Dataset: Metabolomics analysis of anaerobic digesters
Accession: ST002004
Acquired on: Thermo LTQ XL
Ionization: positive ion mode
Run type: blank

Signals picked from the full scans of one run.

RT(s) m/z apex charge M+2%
721 612.359 7.2e3 - -
722 207.159 1.0e4 - -
722 237.979 8.5e3 - -
724 164.117 1.2e4 - -
724 286.137 8.7e3 - -
724 124.087 8.6e3 - -
724 83.060 7.6e3 - -
724 117.113 1.5e4 - -
724 480.280 1.2e4 - -
724 286.254 1.2e4 - -
725 268.097 5.6e4 - -
725 114.892 1.4e4 - -
725 243.287 8.6e3 - -
726 178.125 4.4e4 - -
726 364.091 3.6e4 - -
726 66.149 1.1e4 - -
727 212.086 2.9e4 - -
727 507.328 1.3e4 - -
727 467.621 1.3e4 - -
727 105.042 1.1e4 - -
727 193.142 6.8e3 - -
728 286.107 7.7e4 - -
728 286.122 6.7e4 - -
728 324.062 3.3e4 - -
728 324.079 2.0e4 - -
728 365.157 1.1e4 - -
728 164.080 1.0e4 - -
728 274.274 9.7e3 - -
729 64.015 3.1e5 - -
729 286.102 3.2e4 - -
729 269.100 1.8e4 - -
729 524.305 1.5e4 - -
729 327.071 1.5e4 - -
729 571.220 1.3e4 - -
729 268.082 1.2e4 - -
729 286.183 1.1e4 - -
729 158.985 8.2e3 - -
729 503.332 6.5e3 - -
730 171.149 5.4e4 - -
730 609.676 1.1e4 - -
730 166.113 8.0e3 - -
731 165.109 1.4e5 1 -
731 435.250 2.8e4 - -
731 590.426 9.7e3 - -
731 139.914 7.6e3 - -
732 655.382 1.5e4 - -
732 610.177 1.5e4 - -
732 77.071 1.4e4 - -
732 284.085 1.0e4 - -
732 402.046 1.7e4 - -
732 197.955 6.4e3 - -
733 419.276 9.4e3 - -
733 124.095 7.7e3 - -
734 222.005 8.2e3 - -
734 306.264 6.0e3 - -
735 305.087 1.3e4 - -
735 263.178 8.5e3 - -
736 268.097 5.3e4 - -
736 104.992 1.3e4 - -
736 270.094 1.3e4 - -
736 114.893 1.2e4 - -
736 286.044 1.2e4 - -
736 122.964 8.5e3 - -
737 286.121 5.3e4 - -
737 164.107 4.8e4 - -
737 164.116 1.8e4 - -
738 286.107 4.7e4 - -
738 194.619 8.9e3 - -
738 290.106 7.8e3 - -
739 324.075 3.4e4 - -
739 286.091 1.4e4 - -
739 382.028 1.2e4 - -
739 61.047 9.7e3 - -
739 507.329 8.4e3 - -
739 391.224 7.8e3 - -
740 286.132 1.4e4 - -
740 354.941 1.3e4 - -
740 316.986 1.3e4 - -
740 463.302 9.2e3 - -
740 277.104 8.8e3 - -
740 326.067 9.3e4 - -
740 164.115 2.2e4 - -
740 324.062 2.1e4 - -
740 309.098 1.8e4 - -
740 346.052 1.2e4 - -
740 422.044 7.2e3 - -
741 288.117 3.2e4 - -
742 222.152 1.4e4 - -
743 610.178 1.9e4 - -
743 94.929 1.3e4 - -
743 204.016 9.3e3 - -
743 174.886 8.9e3 - -
744 326.067 8.6e4 1 -
744 193.144 8.3e3 - -
744 268.082 6.5e3 - -
745 123.091 3.4e5 - -
745 60.045 1.2e4 - -
745 302.305 9.8e3 - -
745 59.047 6.9e3 - -
746 120.966 6.6e4 - -
